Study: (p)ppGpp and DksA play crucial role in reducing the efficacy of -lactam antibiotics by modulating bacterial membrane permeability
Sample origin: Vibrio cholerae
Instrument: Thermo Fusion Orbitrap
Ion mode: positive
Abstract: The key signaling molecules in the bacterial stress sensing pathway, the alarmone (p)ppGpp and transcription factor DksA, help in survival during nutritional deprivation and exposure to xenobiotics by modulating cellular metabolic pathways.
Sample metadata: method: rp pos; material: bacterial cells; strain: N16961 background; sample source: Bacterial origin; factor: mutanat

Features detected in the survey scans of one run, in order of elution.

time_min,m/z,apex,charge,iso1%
9.17,265.1409,8.0e3,-,-
9.17,207.1363,6.9e3,-,-
9.17,189.1274,6.6e3,-,-
9.17,165.9255,4.7e3,-,-
9.20,441.1521,4.0e4,1,25
9.20,213.0887,3.2e4,-,-
9.20,191.1642,1.9e4,-,-
9.20,315.1340,1.8e4,-,-
9.20,193.1223,1.8e4,-,-
9.20,199.1805,1.4e4,-,-
9.20,183.1380,1.1e4,-,-
9.20,165.0910,8.6e3,-,-
9.23,482.3242,3.3e4,1,28
9.23,197.1536,3.0e4,-,-
9.23,209.1148,2.5e4,-,-
9.23,455.2252,2.3e4,-,-
9.23,415.2327,1.4e4,-,-
9.23,305.1360,1.4e4,-,-
9.23,187.1329,1.4e4,-,-
9.23,206.1023,1.3e4,-,-
9.23,187.1117,9.8e3,-,-
9.23,215.1043,9.6e3,-,-
9.23,235.1332,8.6e3,-,-
9.23,288.1806,7.1e3,-,-
9.23,229.1799,6.7e3,-,-
9.26,219.1355,3.4e4,-,-
9.26,452.2772,2.5e4,-,-
9.26,279.0934,2.5e4,-,-
9.26,243.1955,2.0e4,-,-
9.26,241.1799,9.5e3,-,-
9.26,162.9737,8.6e3,-,-
9.26,227.1642,8.5e3,-,-
9.26,313.2737,7.0e3,-,-
9.26,117.1024,5.6e3,-,-
9.29,179.1430,3.2e4,-,-
9.29,150.1125,2.9e4,-,-
9.29,249.1487,2.4e4,-,-
9.29,225.1485,2.3e4,-,-
9.29,253.0835,2.3e4,-,-
9.29,121.1013,1.3e4,-,-
9.29,237.1459,1.1e4,-,-
9.29,243.1356,1.0e4,-,-
9.29,161.0961,6.3e3,-,-
9.29,142.0350,5.6e3,-,-
9.32,223.1330,4.2e4,-,-
9.32,135.0805,3.6e4,-,-
9.32,217.1199,3.6e4,-,-
9.32,245.1148,3.1e4,-,-
9.32,261.1461,3.0e4,-,-
9.32,393.2975,2.4e4,1,26
9.32,199.1325,9.9e3,-,-
9.35,179.1064,2.4e4,-,-
9.35,291.2166,2.4e4,-,-
9.35,177.1274,1.8e4,-,-
9.35,215.1642,1.2e4,-,-
9.35,371.1628,1.0e4,-,-
9.35,537.3950,7.7e3,-,-
9.38,223.1693,3.2e4,-,-
9.38,256.2636,2.9e4,-,-
9.38,225.1486,2.7e4,-,-
9.38,289.1412,2.5e4,-,-
9.38,267.1592,2.1e4,-,-
9.38,253.1407,2.0e4,-,-
9.44,658.4764,4.1e4,1,46
9.44,824.6003,3.5e4,-,-
9.44,316.2848,2.5e4,-,-
9.44,291.1943,2.0e4,-,-
9.44,165.1274,1.4e4,-,-
9.47,225.1962,3.6e4,-,-
9.47,214.2529,2.6e4,-,-
9.47,398.1427,1.9e4,-,-
9.47,69.0700,1.8e4,-,-
9.47,393.1887,1.7e4,-,-
9.47,584.4730,1.6e4,-,-
9.47,277.2650,1.0e4,-,-
9.47,136.1050,7.5e3,-,-
9.50,235.1330,2.3e4,-,-
9.50,339.1778,2.0e4,-,-
9.50,540.4471,1.2e4,-,-
9.50,147.1200,1.0e4,-,-
9.52,415.3168,3.4e4,-,-
9.52,257.1147,1.9e4,-,-
9.52,263.0562,1.6e4,-,-
9.52,457.3501,1.5e4,-,-
9.52,545.4026,1.3e4,-,-
9.52,845.4638,1.3e4,-,-
9.52,277.1409,1.2e4,-,-
9.52,496.4206,1.1e4,-,-
9.52,80.9480,1.0e4,-,-
9.52,120.9809,6.9e3,-,-
9.55,371.3156,3.9e4,1,24
9.55,163.1117,2.3e4,-,-
9.55,175.1117,2.2e4,-,-
9.55,321.1308,2.2e4,-,-
9.55,325.2713,2.0e4,-,-
9.55,194.1176,1.4e4,-,-
9.55,303.2894,1.1e4,-,-
9.55,448.1167,9.3e3,-,-
9.55,365.1055,6.9e3,-,-
9.55,222.1570,6.9e3,-,-
9.58,407.3016,3.8e4,-,-
9.58,201.1250,3.1e4,-,-
9.58,184.0580,2.0e4,-,-
9.58,478.3678,1.9e4,-,-
9.58,501.3763,1.8e4,-,-
9.58,227.2005,1.7e4,-,-
9.58,505.2534,1.6e4,-,-
9.58,357.1471,1.5e4,-,-
9.58,237.1850,1.5e4,-,-
9.58,113.1074,1.2e4,-,-
9.58,207.1377,1.2e4,-,-
9.58,219.1381,1.1e4,-,-
9.58,144.0655,1.1e4,-,-
9.58,371.1626,1.0e4,-,-
9.58,442.3010,9.3e3,-,-
9.58,320.3161,8.9e3,-,-
9.58,239.1253,8.5e3,-,-
9.58,704.4860,6.5e3,-,-
9.61,170.0964,4.0e4,-,-
9.61,249.1457,3.7e4,-,-
9.61,271.1304,2.9e4,-,-
9.61,379.2814,2.2e4,-,-
9.61,141.0911,1.4e4,-,-
9.61,307.1904,1.1e4,-,-
9.61,257.1359,1.1e4,-,-
9.61,193.1223,1.0e4,-,-
9.61,205.1223,9.5e3,-,-
9.64,474.2598,1.3e4,-,-
9.64,151.0452,8.1e3,-,-
9.67,135.0805,3.9e4,-,-
9.67,221.1536,3.8e4,-,-
9.67,711.4440,3.6e4,-,-
9.67,503.2837,2.8e4,-,-
9.67,203.1407,2.8e4,-,-
9.67,347.1842,1.2e4,-,-
9.70,186.1853,1.2e4,-,-
9.70,556.5298,8.6e3,-,-
9.70,828.4006,8.3e3,-,-
9.70,154.9557,6.6e3,-,-
9.73,273.1097,3.6e4,-,-
9.73,783.5151,2.0e4,-,-
9.73,806.4179,1.4e4,-,-
9.73,328.3210,1.2e4,-,-
9.73,251.1626,8.4e3,-,-
9.76,237.1460,4.1e4,-,-
9.76,244.2271,3.0e4,-,-
9.76,734.4706,1.8e4,-,-
9.76,816.4470,1.7e4,-,-
9.76,823.4828,1.6e4,1,45
9.76,253.1800,1.4e4,-,-
9.76,154.1308,7.1e3,-,-
9.79,775.4206,2.8e4,-,-
9.79,501.8493,2.1e4,-,-
9.79,791.4812,1.9e4,-,-
9.79,270.2791,1.7e4,-,-
9.79,711.4763,1.4e4,-,-
9.79,523.8620,1.2e4,-,-
9.79,774.5278,1.2e4,-,-
9.82,314.3053,2.2e4,-,-
9.82,237.1850,8.3e3,-,-
9.82,807.4220,7.3e3,-,-
9.85,341.0608,3.3e4,-,-
9.85,479.8359,1.8e4,-,-
9.85,199.0941,8.8e3,-,-
9.85,639.9461,7.3e3,-,-
9.88,457.8230,2.6e4,2,61
9.88,438.2877,2.5e4,-,-
9.88,460.3006,2.3e4,2,41
9.88,253.1410,2.0e4,-,-
9.88,482.3139,1.7e4,-,-
9.88,617.9330,1.2e4,-,-
9.88,455.3453,1.1e4,-,-
9.88,534.4856,1.1e4,-,-
9.88,784.4972,1.1e4,-,-
9.88,234.0972,1.0e4,-,-
9.88,370.7483,1.0e4,-,-
9.88,792.4844,8.4e3,-,-
9.88,524.4755,7.3e3,-,-
9.91,435.8098,2.9e4,2,51
9.91,413.7968,2.4e4,-,-
9.91,367.2091,2.3e4,-,-
9.91,809.5594,2.2e4,-,-
9.91,804.6039,2.2e4,-,-
9.91,742.4711,2.0e4,-,-
9.91,337.0749,1.9e4,-,-
9.91,416.2744,1.9e4,-,-
9.91,743.5503,1.7e4,-,-
9.91,721.6476,1.2e4,-,-
9.91,800.4749,1.0e4,-,-
9.91,738.9883,8.9e3,-,-
9.91,131.9614,8.8e3,-,-
9.94,760.5779,4.0e4,1,41
9.94,386.2262,3.9e4,-,-
9.94,303.2893,3.5e4,-,-
9.94,371.3267,2.9e4,-,-
9.94,765.5312,2.8e4,-,-
9.94,372.2745,2.5e4,-,-
9.94,320.3161,1.8e4,-,-
9.94,225.1843,1.2e4,-,-
9.94,662.4757,8.8e3,-,-
